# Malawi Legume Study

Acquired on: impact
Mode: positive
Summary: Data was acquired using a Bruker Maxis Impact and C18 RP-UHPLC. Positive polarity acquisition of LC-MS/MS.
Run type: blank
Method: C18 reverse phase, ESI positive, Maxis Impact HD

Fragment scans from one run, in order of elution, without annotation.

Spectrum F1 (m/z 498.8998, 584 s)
"90.9746","244"; "129.9832","71"; "137.0582","62"; "158.9642","391"; "178.9606","62"
"226.9514","999"; "231.0197","57"; "231.0503","59"; "247.9615","59"; "314.9930","74"
"362.9256","128"; "365.0212","66"; "411.2736","66"; "431.9821","57"; "457.2951","54"
"496.3156","89"; "496.5772","54"; "497.2162","69"

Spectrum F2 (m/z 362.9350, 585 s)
"90.9755","184"; "99.1135","32"; "101.0698","20"; "148.0097","15"; "158.9641","579"
"159.9634","23"; "160.9139","16"; "160.9657","18"; "182.0263","19"; "201.0904","22"
"226.1180","17"; "226.9517","999"; "228.9388","21"; "229.0005","17"; "240.1249","19"
"294.9101","25"; "344.9843","19"; "361.1408","50"

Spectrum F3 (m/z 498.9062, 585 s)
"90.9774","395"; "121.0998","51"; "158.9649","309"; "159.9690","51"; "185.8735","51"
"205.0463","51"; "216.9315","88"; "226.9490","999"; "252.8783","74"; "274.8826","69"
"300.8263","58"; "307.1521","58"; "328.9853","74"; "362.9104","76"; "428.9984","53"
"430.9037","88"; "496.3343","65"; "497.3648","58"

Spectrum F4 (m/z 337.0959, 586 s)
"107.0836","450"; "134.9991","849"; "144.9861","450"; "157.0527","999"; "158.9604","624"
"168.0357","475"; "194.2029","924"; "198.8622","524"; "248.1644","524"; "254.0591","549"
"263.1298","624"; "268.9632","475"; "270.9788","475"; "319.3071","624"; "334.9688","549"

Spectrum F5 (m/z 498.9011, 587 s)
"90.9761","201"; "92.9795","45"; "158.9635","372"; "184.8867","79"; "190.9729","67"
"191.9058","65"; "196.8679","53"; "226.9530","999"; "231.0946","51"; "265.9643","51"
"284.8224","49"; "360.9964","55"; "362.9162","93"; "363.0794","51"; "447.0051","57"
"461.2349","57"; "496.2289","55"; "497.2549","57"

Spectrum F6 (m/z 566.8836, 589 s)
"90.9763","241"; "158.9637","443"; "200.9532","116"; "226.9515","999"; "232.9699","70"
"282.2838","189"; "284.2857","124"; "294.9392","184"; "310.3150","220"; "313.8836","67"
"362.9266","246"; "383.0106","75"; "428.9951","91"; "430.9182","292"; "433.0085","93"
"494.8393","111"; "498.8465","91"; "564.6596","137"

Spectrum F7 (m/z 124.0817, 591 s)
"83.0576","999"; "84.0580","461"

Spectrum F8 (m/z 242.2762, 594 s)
"85.1009","277"; "90.9766","999"; "106.9638","325"; "107.9673","493"; "125.9737","409"
"155.9689","277"; "158.9632","289"; "172.9803","698"; "175.0136","397"; "175.9471","241"
"182.8967","205"; "195.9716","301"; "196.0771","205"; "222.9047","241"; "240.2563","313"

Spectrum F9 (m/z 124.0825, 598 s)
"82.0667","999"; "100.9425","599"; "105.9526","533"; "107.0553","444"; "115.9640","466"

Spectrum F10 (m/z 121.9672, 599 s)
"107.0414","64"; "121.9666","999"

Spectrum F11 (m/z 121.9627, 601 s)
"92.9398","999"

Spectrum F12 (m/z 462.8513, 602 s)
"85.1012","65"; "90.9754","404"; "96.0809","47"; "135.0002","41"; "158.9656","881"
"159.9613","51"; "190.0430","36"; "226.9527","999"; "256.9649","72"; "261.0692","41"
"268.8521","42"; "294.9432","93"; "294.9992","39"; "326.8729","57"; "326.9659","39"
"395.0021","41"; "407.8180","36"; "461.2740","62"

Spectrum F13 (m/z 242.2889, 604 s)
"90.9773","182"; "107.9658","999"; "158.9661","329"; "165.0903","307"; "174.0655","363"
"175.0033","295"; "185.0890","397"; "195.9696","227"; "217.0372","307"; "219.0171","238"
"221.2570","193"

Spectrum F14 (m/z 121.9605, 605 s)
"82.0634","545"; "83.0557","999"

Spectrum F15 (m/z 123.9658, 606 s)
"122.9805","10"; "123.0916","110"; "123.9649","78"; "124.0384","7"; "124.0875","999"

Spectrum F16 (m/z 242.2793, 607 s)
"84.9832","234"; "85.1016","703"; "90.9738","275"; "107.9672","999"; "173.0883","234"
"176.1219","234"; "184.8882","204"; "185.1064","265"

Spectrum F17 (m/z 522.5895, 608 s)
"147.0019","19"; "158.9679","44"; "191.0326","21"; "216.9256","144"; "218.9178","46"
"226.9477","80"; "268.2965","33"; "270.3201","66"; "277.9360","19"; "290.1480","20"
"298.3533","50"; "299.3480","20"; "320.8338","20"; "320.8618","22"; "388.8511","33"
"403.9304","30"; "500.9939","19"; "522.5967","999"

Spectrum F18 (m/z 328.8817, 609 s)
"90.9761","927"; "105.0051","100"; "108.9861","36"; "128.9557","51"; "134.0756","55"
"158.9653","999"; "159.9741","81"; "162.9921","51"; "190.9052","174"; "208.9772","40"
"211.0457","55"; "225.1135","55"; "230.8893","42"; "255.1174","42"; "283.0209","38"
"287.1219","66"; "326.3813","36"; "327.2359","42"

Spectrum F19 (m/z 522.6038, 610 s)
"90.9750","40"; "97.0747","23"; "132.9831","21"; "158.9654","43"; "216.9229","140"
"218.9206","41"; "226.9505","79"; "252.8743","27"; "270.3163","33"; "287.0049","29"
"296.3414","26"; "298.3506","117"; "322.9743","22"; "388.8526","35"; "431.0142","22"
"454.9722","23"; "511.1693","23"; "522.5980","999"

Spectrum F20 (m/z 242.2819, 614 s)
"85.0866","23"; "85.1018","66"; "90.9769","23"; "106.9512","25"; "107.9666","132"
"122.0758","22"; "158.9644","43"; "172.9830","29"; "175.0343","28"; "175.9470","19"
"186.1069","34"; "242.2852","999"

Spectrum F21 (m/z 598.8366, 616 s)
"90.9780","222"; "132.9922","74"; "158.9630","529"; "187.0770","51"; "226.9522","999"
"294.9361","216"; "312.3266","55"; "329.1024","51"; "336.9224","63"; "346.9424","56"
"350.8337","58"; "362.9276","348"; "413.9033","45"; "430.9217","251"; "459.8088","50"
"465.2182","64"; "596.6011","114"; "597.3290","51"

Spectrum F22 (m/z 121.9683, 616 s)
"103.9559","70"; "121.9654","999"

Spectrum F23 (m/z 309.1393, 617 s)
"90.9759","791"; "106.9693","245"; "158.9616","443"; "172.9790","999"; "174.0197","311"
"174.9421","443"; "184.8879","189"; "195.9756","189"; "226.9460","311"; "235.1652","189"
"307.1604","754"

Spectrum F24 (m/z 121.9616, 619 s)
"107.0752","961"; "117.9834","999"

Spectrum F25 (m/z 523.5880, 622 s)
"158.9639","299"; "167.0582","171"; "216.9218","323"; "218.9226","207"; "226.9524","999"
"270.3105","244"; "271.3199","225"; "299.3544","219"; "385.0862","304"; "386.9691","201"
"393.1653","177"; "395.2733","231"; "459.0947","195"; "477.8622","225"; "480.9857","225"
"496.8377","195"; "511.7288","195"; "520.5681","280"

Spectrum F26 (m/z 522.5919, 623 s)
"120.9886","15"; "158.9505","18"; "162.0180","14"; "182.9646","17"; "184.8913","24"
"216.9217","48"; "226.9526","42"; "255.0629","18"; "270.3119","25"; "277.1062","32"
"289.0672","16"; "298.3451","31"; "304.9903","15"; "372.0459","27"; "389.1489","17"
"519.4555","15"; "520.5410","15"; "522.5972","999"

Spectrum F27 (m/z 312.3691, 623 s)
"90.9763","144"; "107.9659","313"; "158.9624","89"; "174.9373","54"; "177.0498","67"
"201.0449","57"; "226.9569","96"; "242.8478","73"; "242.9241","51"; "243.8124","64"
"253.0187","112"; "260.1707","61"; "265.9731","99"; "272.1418","57"; "272.9629","64"
"310.1358","112"; "310.1990","102"; "312.3665","999"

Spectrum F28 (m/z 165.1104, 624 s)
"84.0353","167"; "107.0626","108"; "121.9705","146"; "123.0807","97"; "124.0885","999"
"125.0851","292"; "126.0903","119"; "137.1163","130"

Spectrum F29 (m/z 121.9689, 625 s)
"103.9567","999"

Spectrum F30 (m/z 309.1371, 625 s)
"142.1249","44"; "170.1024","56"; "172.9801","74"; "174.9366","41"; "181.0817","98"
"182.8978","41"; "208.9120","41"; "221.8753","82"; "226.9540","90"; "235.1344","41"
"242.8348","46"; "244.1125","62"; "307.0829","85"; "307.1514","64"; "307.1768","44"
"309.1335","999"

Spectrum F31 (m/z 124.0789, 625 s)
"81.0440","365"; "83.0576","557"; "84.0382","423"; "95.0597","442"; "96.0786","423"
"97.0786","519"; "107.0621","999"

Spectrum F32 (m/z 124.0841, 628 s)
"83.0565","8"; "104.9927","13"; "107.0594","19"; "124.0871","999"

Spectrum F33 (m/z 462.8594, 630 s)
"90.9626","76"; "90.9771","418"; "120.9879","118"; "154.8280","69"; "158.9639","830"
"184.8867","76"; "190.0477","67"; "191.0131","53"; "195.9740","62"; "223.9546","78"
"226.9527","999"; "273.0005","53"; "276.0292","51"; "294.9419","67"; "325.1234","56"
"326.9622","89"; "397.0137","98"; "417.2643","65"
